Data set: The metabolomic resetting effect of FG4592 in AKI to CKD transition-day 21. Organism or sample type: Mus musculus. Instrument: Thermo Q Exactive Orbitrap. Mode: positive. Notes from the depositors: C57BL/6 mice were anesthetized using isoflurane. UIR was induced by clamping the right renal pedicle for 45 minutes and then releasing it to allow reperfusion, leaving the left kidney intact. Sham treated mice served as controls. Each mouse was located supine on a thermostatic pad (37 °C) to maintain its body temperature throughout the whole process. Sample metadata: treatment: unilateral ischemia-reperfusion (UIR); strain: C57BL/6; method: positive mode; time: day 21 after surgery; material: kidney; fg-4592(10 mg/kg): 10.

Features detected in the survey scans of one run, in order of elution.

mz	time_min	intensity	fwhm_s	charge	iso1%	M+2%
748.6	13.50	3.7e5	9	-	-	-
218.0	13.50	3.6e5	13	-	-	-
234.6	13.50	3.5e5	19	-	-	-
683.6	13.50	3.5e5	6	-	-	-
675.5	13.50	3.4e5	11	-	-	-
472.2	13.50	2.6e5	9	-	-	-
353.3	13.52	3.3e6	7	1	25	-
401.3	13.52	2.7e6	7	1	18	-
546.4	13.52	2.6e6	19	1	29	28
380.3	13.52	2.4e6	13	1	41	-
467.2	13.52	2.2e6	19	1	19	-
785.6	13.52	2.0e6	16	1	44	24
132.1	13.52	1.9e6	10	-	-	-
378.3	13.52	1.9e6	6	1	28	-
468.3	13.52	1.8e6	6	-	-	-
257.1	13.52	1.8e6	18	-	-	-
742.5	13.52	1.8e6	13	1	42	-
788.6	13.52	1.4e6	15	1	47	16
551.5	13.52	1.4e6	15	1	43	-
524.9	13.52	1.1e6	10	-	-	-
673.5	13.52	1.1e6	16	1	48	-
760.6	13.52	1.0e6	16	1	46	-
455.8	13.52	1.0e6	15	-	-	-
538.4	13.52	9.3e5	11	-	-	-
682.6	13.52	9.3e5	8	1	42	-
360.7	13.52	9.3e5	12	-	-	-
573.4	13.52	8.3e5	10	1	34	-
764.5	13.52	7.9e5	11	-	-	-
378.8	13.52	7.8e5	10	-	-	-
468.2	13.52	7.8e5	16	-	-	-
233.0	13.52	6.9e5	17	-	-	-
456.8	13.52	6.8e5	7	-	-	-
786.6	13.52	6.5e5	11	1	73	-
525.9	13.52	6.2e5	6	-	-	-
276.2	13.52	5.6e5	16	-	-	-
357.7	13.52	5.1e5	12	-	-	-
92.7	13.52	5.0e5	10	-	-	-
717.0	13.52	4.6e5	7	-	-	-
714.5	13.52	4.2e5	13	-	-	-
599.5	13.52	4.1e5	13	-	-	-
